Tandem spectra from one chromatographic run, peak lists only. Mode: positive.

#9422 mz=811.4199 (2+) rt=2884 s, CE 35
HIGH: 680.237; 736.766
MID: 681.023; 723.003; 737.490; 788.575; 1165.499
LOW: 666.210; 666.968; 793.662; 801.967; 1065.407; 1066.437; 1164.447; 1166.404; 1221.497; 1222.581; 1223.576

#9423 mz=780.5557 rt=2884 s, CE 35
HIGH: 502.449; 503.138; 548.296
MID: 441.947; 500.233; 520.227; 581.803; 615.339; 618.766; 621.383; 639.885; 697.461; 716.637; 762.911
LOW: 423.152; 454.283; 521.307; 597.651

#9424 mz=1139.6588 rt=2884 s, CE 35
HIGH: 1081.494
MID: 1121.591
LOW: 1010.469; 1053.551; 1082.526; 1111.629

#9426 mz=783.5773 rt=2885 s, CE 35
HIGH: 502.329; 520.398; 521.420; 553.664
MID: 503.340; 559.797; 763.532; 765.286
LOW: 226.988; 483.498; 499.450; 500.449; 554.312; 600.060; 671.191; 737.419; 746.758; 756.389

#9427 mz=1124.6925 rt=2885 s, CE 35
HIGH: 1066.645
MID: 1065.798; 1106.630
LOW: 995.602; 1038.601; 1067.690; 1096.548; 1105.759

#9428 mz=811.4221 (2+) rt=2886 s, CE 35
HIGH: 680.678; 736.784
MID: 666.381; 723.014; 737.463; 788.580; 1165.552
LOW: 308.246; 665.775; 679.942; 728.131; 793.562; 995.394; 1065.403; 1066.323; 1164.594; 1166.520; 1222.520

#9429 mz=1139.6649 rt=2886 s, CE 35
HIGH: 1081.575
MID: 1121.546
LOW: 1010.469; 1053.526; 1082.542; 1111.722

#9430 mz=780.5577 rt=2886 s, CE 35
HIGH: 502.345; 548.426
MID: 273.189; 442.087; 500.588; 520.173; 522.344; 557.696; 640.039; 640.731; 658.433; 682.379; 687.038; 695.244; 697.371; 763.614
LOW: 737.116; 762.897

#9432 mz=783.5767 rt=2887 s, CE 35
HIGH: 502.555; 503.442; 737.667
MID: 316.936; 475.101; 501.372; 516.121; 520.321; 521.099; 620.371; 685.561; 765.978; 768.499
LOW: 427.212; 431.215; 615.371; 687.725; 711.348

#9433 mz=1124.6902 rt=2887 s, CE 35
HIGH: 1066.571
MID: 1065.587; 1106.642
LOW: 994.525; 995.551; 1038.664; 1067.711; 1096.648; 1105.767

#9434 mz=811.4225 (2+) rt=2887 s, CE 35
HIGH: 736.911
MID: 680.232
LOW: 666.215; 666.988; 680.985; 722.969; 728.014; 737.891; 788.375; 789.089; 793.329; 794.016; 1065.496; 1066.418; 1164.482; 1165.561; 1166.555; 1222.513

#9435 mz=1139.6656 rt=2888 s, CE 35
HIGH: 1081.583
MID: 1121.565
LOW: 1010.593; 1053.581; 1082.549; 1111.572

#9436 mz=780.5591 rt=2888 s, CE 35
HIGH: 502.413
MID: 401.264; 480.767; 500.044; 503.059; 518.255; 520.388; 548.766; 572.594; 615.487; 695.407; 697.300; 737.544
LOW: 599.169; 644.603; 682.216; 683.933; 714.062

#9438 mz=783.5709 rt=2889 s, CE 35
HIGH: 502.353; 503.479; 520.307; 553.497
MID: 468.125; 499.587; 521.395; 573.957; 690.812; 760.445
LOW: 297.149; 304.362; 598.193; 621.200; 624.164

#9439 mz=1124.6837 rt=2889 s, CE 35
HIGH: 1066.617
MID: 1065.764; 1106.594
LOW: 864.506; 994.853; 995.629; 1038.630; 1067.601; 1096.636; 1105.812

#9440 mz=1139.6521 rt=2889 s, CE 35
HIGH: 1081.571
MID: 1121.590
LOW: 1010.446; 1053.640; 1082.538; 1111.641

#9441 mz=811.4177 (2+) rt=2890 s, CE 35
HIGH: 736.952
MID: 680.252; 788.563
LOW: 666.212; 666.890; 681.075; 722.972; 727.765; 728.641; 737.925; 793.700; 802.202; 1065.267; 1066.424; 1164.475; 1165.539; 1166.549; 1222.509

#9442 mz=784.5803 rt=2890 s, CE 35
HIGH: 503.459; 553.429
MID: 485.309; 499.507; 502.220; 504.334; 520.773; 617.122; 622.311; 643.525; 766.661
LOW: 319.138; 497.059; 500.448; 521.483; 548.644; 654.371; 672.528

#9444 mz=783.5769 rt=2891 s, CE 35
HIGH: 502.440
MID: 464.288; 520.303; 521.414
LOW: 360.233; 393.184; 457.909; 497.222; 500.101; 503.319; 505.475; 518.614; 553.586; 589.719; 599.188; 696.284; 711.703; 747.145

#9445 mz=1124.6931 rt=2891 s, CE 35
HIGH: 1066.594
MID: 1065.738; 1106.547
LOW: 995.522; 1038.746; 1067.514; 1096.634

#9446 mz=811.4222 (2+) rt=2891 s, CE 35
HIGH: 736.880
MID: 680.255; 788.476
LOW: 666.215; 666.905; 681.060; 722.971; 727.878; 737.892; 793.994; 802.059; 995.480; 1066.439; 1164.696; 1165.527; 1166.503; 1221.543; 1222.494

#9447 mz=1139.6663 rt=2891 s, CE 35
HIGH: 1081.520
MID: 1121.587
LOW: 1010.482; 1053.603; 1082.627; 1111.642

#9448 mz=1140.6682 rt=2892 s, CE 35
HIGH: 1081.609; 1082.586
MID: 1121.610; 1122.592
LOW: 1010.523; 1011.542; 1053.499; 1054.576; 1112.552

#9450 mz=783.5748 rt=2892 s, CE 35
HIGH: 502.438; 503.499
MID: 429.454; 520.471; 521.243; 607.569
LOW: 351.124; 498.377; 499.890; 534.075; 600.462; 601.748; 602.630; 608.419; 627.434; 631.287; 685.617; 715.721

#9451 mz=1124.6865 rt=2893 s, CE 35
HIGH: 1066.647
MID: 1066.030; 1106.601
LOW: 864.658; 994.700; 995.591; 1038.635; 1067.543; 1096.523

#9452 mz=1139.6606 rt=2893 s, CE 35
HIGH: 1081.590
MID: 1121.540
LOW: 1010.514; 1053.602; 1082.528; 1111.518

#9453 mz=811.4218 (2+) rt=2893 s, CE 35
HIGH: 680.255; 736.776
MID: 666.225; 680.943; 722.969; 737.493; 788.485; 1165.551
LOW: 667.009; 728.272; 793.662; 794.398; 1065.428; 1066.503; 1164.670; 1166.638; 1222.510; 1223.616

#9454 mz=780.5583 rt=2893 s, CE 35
HIGH: 473.992; 500.379; 548.402; 697.474
MID: 331.177; 457.223; 502.391; 503.607; 553.747; 571.952; 575.353; 597.672; 599.619; 618.608; 653.861; 655.330; 675.591; 682.655

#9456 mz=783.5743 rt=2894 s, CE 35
HIGH: 502.667; 503.484; 521.350
MID: 429.198; 499.385; 520.379; 553.671; 554.412; 607.980; 727.607
LOW: 319.330; 500.378; 526.305; 563.524; 615.608; 628.206; 765.411; 768.539

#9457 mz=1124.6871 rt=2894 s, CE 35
HIGH: 1066.591
MID: 1065.731; 1106.656
LOW: 994.531; 995.617; 1038.649; 1067.562; 1096.629; 1105.756

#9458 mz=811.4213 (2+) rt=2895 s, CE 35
HIGH: 680.357; 736.821
MID: 666.536; 722.930; 737.468; 788.500; 1165.523
LOW: 681.380; 728.624; 793.311; 793.998; 802.070; 1065.554; 1066.508; 1164.489; 1166.509; 1221.557; 1222.508

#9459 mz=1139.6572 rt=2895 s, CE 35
HIGH: 1081.573
MID: 1121.553
LOW: 1010.705; 1053.508; 1082.575; 1111.648

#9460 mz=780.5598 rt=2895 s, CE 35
HIGH: 502.427
MID: 421.220; 443.373; 444.165; 500.450; 520.569; 523.395; 634.896; 682.503; 721.061; 763.450
LOW: 254.306; 301.775; 566.243; 582.446; 611.360; 618.603; 762.039

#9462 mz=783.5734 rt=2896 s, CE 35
HIGH: 502.281; 503.384
MID: 520.500; 521.335; 553.382; 599.065
LOW: 293.213; 373.095; 393.218; 498.518; 499.485; 522.832; 552.444; 615.556; 642.846; 669.675; 763.478; 765.414

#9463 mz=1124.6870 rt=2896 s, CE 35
HIGH: 1065.582; 1066.596
MID: 1106.626
LOW: 864.458; 994.734; 995.615; 1038.628; 1067.591; 1095.673; 1096.800; 1105.621

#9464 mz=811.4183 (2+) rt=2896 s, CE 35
HIGH: 736.935
MID: 680.354; 1165.598
LOW: 666.385; 681.330; 723.071; 728.480; 737.895; 788.318; 789.063; 793.585; 994.434; 1065.465; 1066.433; 1164.560; 1166.521; 1222.494; 1223.580

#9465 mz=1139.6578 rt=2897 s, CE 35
HIGH: 1081.555
MID: 1121.540
LOW: 1010.614; 1053.656; 1082.555; 1111.660

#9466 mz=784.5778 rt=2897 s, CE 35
HIGH: 499.382; 502.320; 553.224
MID: 448.995; 456.267; 458.289; 485.223; 503.783; 504.529; 521.395; 554.265; 591.230; 599.374; 604.844; 643.278; 721.297; 725.490; 766.661

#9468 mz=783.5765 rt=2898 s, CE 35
HIGH: 429.087; 499.459; 502.467; 503.344; 553.575
MID: 319.352; 508.590; 521.290; 555.967; 644.419; 671.598; 726.812
LOW: 369.096; 444.474; 520.056; 620.710; 696.588; 737.292

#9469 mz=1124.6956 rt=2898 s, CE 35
HIGH: 1066.608
MID: 1065.558; 1106.625
LOW: 994.575; 995.533; 1038.576; 1067.685; 1095.727; 1096.722; 1105.777

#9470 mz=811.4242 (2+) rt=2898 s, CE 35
HIGH: 680.237; 737.197
MID: 666.176; 736.578; 788.529; 1165.567
LOW: 666.958; 681.013; 722.869; 723.516; 727.957; 793.914; 802.281; 995.420; 1066.470; 1164.656; 1166.556; 1222.538

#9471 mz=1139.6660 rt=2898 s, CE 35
HIGH: 1081.532
MID: 1121.612
LOW: 1010.557; 1053.590; 1082.663; 1111.527

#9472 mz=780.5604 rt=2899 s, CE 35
HIGH: 502.417
MID: 282.689; 441.486; 446.022; 458.909; 500.333; 518.271; 520.389; 548.340; 548.975; 617.987; 640.402; 687.747; 697.298; 762.563
LOW: 497.530; 499.222; 597.412

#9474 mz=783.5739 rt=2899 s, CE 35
HIGH: 502.375; 520.212; 521.305; 553.454
MID: 383.394; 491.241; 548.728; 583.252; 597.294; 644.340; 693.260; 737.581
LOW: 499.208; 503.588; 603.490; 655.056; 685.833; 727.332

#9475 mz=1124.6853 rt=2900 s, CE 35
HIGH: 1065.613; 1066.589
MID: 1105.630; 1106.606
LOW: 864.593; 994.534; 995.568; 1037.594; 1038.636; 1067.539; 1096.598

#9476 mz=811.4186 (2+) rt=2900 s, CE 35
HIGH: 680.259; 736.739
MID: 737.578; 788.488; 793.733; 1165.602
LOW: 666.404; 680.983; 722.724; 723.528; 727.998; 995.428; 1065.410; 1066.481; 1164.569; 1166.557; 1221.788; 1222.566

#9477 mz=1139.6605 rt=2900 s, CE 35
HIGH: 1081.575
MID: 1121.509
LOW: 1010.553; 1053.537; 1082.520; 1111.644

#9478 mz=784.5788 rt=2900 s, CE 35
HIGH: 553.413
MID: 372.138; 485.240; 499.474; 500.386; 503.353; 521.462; 522.327; 599.270; 622.475; 645.327; 700.330; 733.599; 738.774; 743.382; 755.236; 762.614; 767.519

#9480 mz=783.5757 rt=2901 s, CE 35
HIGH: 502.215; 503.264; 521.314
MID: 272.847; 429.228; 549.416; 557.191; 594.396; 685.392; 765.269; 767.867
LOW: 633.642; 723.327; 741.230

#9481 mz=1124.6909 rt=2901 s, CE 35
HIGH: 1066.620
MID: 1065.655; 1106.674
LOW: 994.657; 995.584; 1038.642; 1067.594; 1096.720; 1105.762

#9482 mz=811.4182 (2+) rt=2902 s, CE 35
HIGH: 680.380; 736.784
MID: 666.158; 722.854; 737.443; 788.563; 1165.498
LOW: 667.076; 681.416; 728.541; 793.618; 995.481; 1065.443; 1066.467; 1164.504; 1166.494; 1221.567; 1222.561

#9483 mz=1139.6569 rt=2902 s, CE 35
HIGH: 1081.587
MID: 1121.586
LOW: 1010.573; 1082.517; 1111.541

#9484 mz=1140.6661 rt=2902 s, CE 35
HIGH: 1081.581; 1082.559
MID: 1121.562; 1122.580
LOW: 1010.493; 1011.505; 1053.577; 1054.608; 1112.604

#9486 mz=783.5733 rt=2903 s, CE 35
HIGH: 502.263; 520.353
MID: 499.548; 503.342; 742.440; 747.565; 750.949; 764.773
LOW: 246.243; 470.324; 492.081; 521.437; 565.639; 600.076; 686.501; 724.166; 739.043; 765.563

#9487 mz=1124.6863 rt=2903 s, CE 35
HIGH: 1066.646
MID: 1065.782; 1106.606
LOW: 864.490; 994.568; 995.640; 1038.563; 1067.586; 1096.708; 1105.668

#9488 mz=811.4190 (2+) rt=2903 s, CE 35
HIGH: 736.925
MID: 680.240; 723.014; 1165.569
LOW: 666.252; 680.971; 727.928; 737.933; 788.558; 793.652; 995.447; 1065.415; 1066.478; 1067.418; 1164.704; 1166.703; 1221.554; 1222.548

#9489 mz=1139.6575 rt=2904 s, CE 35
HIGH: 1081.578
MID: 1121.545
LOW: 1010.549; 1053.582; 1082.622; 1111.576

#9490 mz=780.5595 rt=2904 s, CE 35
HIGH: 500.128; 503.416
MID: 455.374; 502.594; 518.298; 548.368; 555.422; 572.266; 599.312; 618.571; 632.282; 682.051; 683.559; 695.549; 697.249; 711.914; 745.262; 763.482

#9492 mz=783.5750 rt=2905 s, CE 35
HIGH: 502.590; 503.285; 521.630; 554.157
MID: 324.315; 407.199; 499.574; 520.167; 553.314; 574.688; 599.530; 617.511; 669.617; 751.556
LOW: 317.089; 520.972; 531.311; 643.232

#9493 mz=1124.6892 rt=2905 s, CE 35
HIGH: 1066.629
MID: 1065.654; 1106.581
LOW: 994.607; 995.612; 1038.625; 1067.567; 1096.550; 1105.582

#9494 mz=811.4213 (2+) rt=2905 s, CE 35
HIGH: 736.954
MID: 680.447; 788.471
LOW: 666.271; 679.847; 723.023; 728.463; 737.954; 793.315; 794.022; 802.199; 995.403; 1066.458; 1164.491; 1165.526; 1166.490; 1221.695; 1222.579

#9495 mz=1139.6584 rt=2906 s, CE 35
HIGH: 1081.530
MID: 1121.591
LOW: 1010.527; 1053.595; 1082.538; 1111.613

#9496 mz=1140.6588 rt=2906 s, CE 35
HIGH: 1082.568
MID: 1081.607; 1122.605
LOW: 1011.363; 1054.544; 1083.625; 1112.568; 1121.796

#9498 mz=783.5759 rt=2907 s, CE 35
HIGH: 499.583; 502.366; 503.477; 521.440; 554.275; 760.828
MID: 520.255; 629.489; 737.373; 765.035
LOW: 319.122; 376.450; 529.487; 563.489; 574.229; 600.066; 611.109; 714.113

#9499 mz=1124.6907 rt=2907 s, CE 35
HIGH: 1066.676
MID: 1066.030; 1106.565
LOW: 864.482; 995.683; 1038.434; 1067.681; 1096.559

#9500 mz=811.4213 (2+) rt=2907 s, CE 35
HIGH: 680.391; 736.783
MID: 722.945; 737.470; 788.521; 1165.529
LOW: 665.662; 666.312; 666.916; 681.368; 793.304; 793.936; 802.118; 1065.583; 1066.559; 1164.515; 1166.509; 1222.518

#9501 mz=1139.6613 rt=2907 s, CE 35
HIGH: 1081.574
MID: 1121.546
LOW: 1010.507; 1053.490; 1082.521; 1111.514

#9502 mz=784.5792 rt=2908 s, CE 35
HIGH: 553.552
MID: 499.561; 503.315; 504.487; 771.667
LOW: 444.652; 485.271; 521.186; 522.203; 556.347; 574.352; 583.393; 599.486; 643.266; 723.449; 744.678; 745.342; 766.121

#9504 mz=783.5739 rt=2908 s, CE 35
HIGH: 377.439; 502.373; 503.417; 531.361; 553.854; 724.158; 765.465
MID: 428.995; 520.334; 521.445; 522.392; 523.667; 645.185; 653.682; 661.114; 683.687; 687.823; 738.199

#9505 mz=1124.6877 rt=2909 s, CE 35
HIGH: 1066.641
MID: 1065.841; 1106.642
LOW: 995.556; 1038.627; 1067.605; 1096.686; 1105.979

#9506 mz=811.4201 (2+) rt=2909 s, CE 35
HIGH: 680.400; 736.770
MID: 737.528; 788.555; 1165.530
LOW: 666.257; 666.997; 681.440; 722.816; 723.434; 793.143; 793.957; 995.450; 1065.321; 1066.419; 1164.442; 1166.556; 1222.504

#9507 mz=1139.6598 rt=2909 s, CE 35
HIGH: 1081.519
MID: 1121.572
LOW: 1010.490; 1082.619; 1111.653

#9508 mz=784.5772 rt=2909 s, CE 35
HIGH: 322.295; 499.428; 503.430; 504.264; 520.805; 602.009
MID: 396.460; 445.481; 463.006; 502.438; 553.346; 611.900; 643.526; 657.668; 670.336; 683.535; 738.464; 766.500

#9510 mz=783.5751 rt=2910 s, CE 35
HIGH: 502.447; 520.397
MID: 443.247; 503.401; 521.447; 553.660; 569.388; 764.838; 765.569
LOW: 411.420; 499.577; 508.728; 556.333; 599.319; 600.623; 635.346; 680.678; 722.247

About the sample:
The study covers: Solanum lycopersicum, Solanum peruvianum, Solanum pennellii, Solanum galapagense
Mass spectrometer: LTQ-FT (Thermo Fisher Scientific)
Run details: organism: Solanum peruvianum; cultivar: LA0372; tissue: fruit
Title: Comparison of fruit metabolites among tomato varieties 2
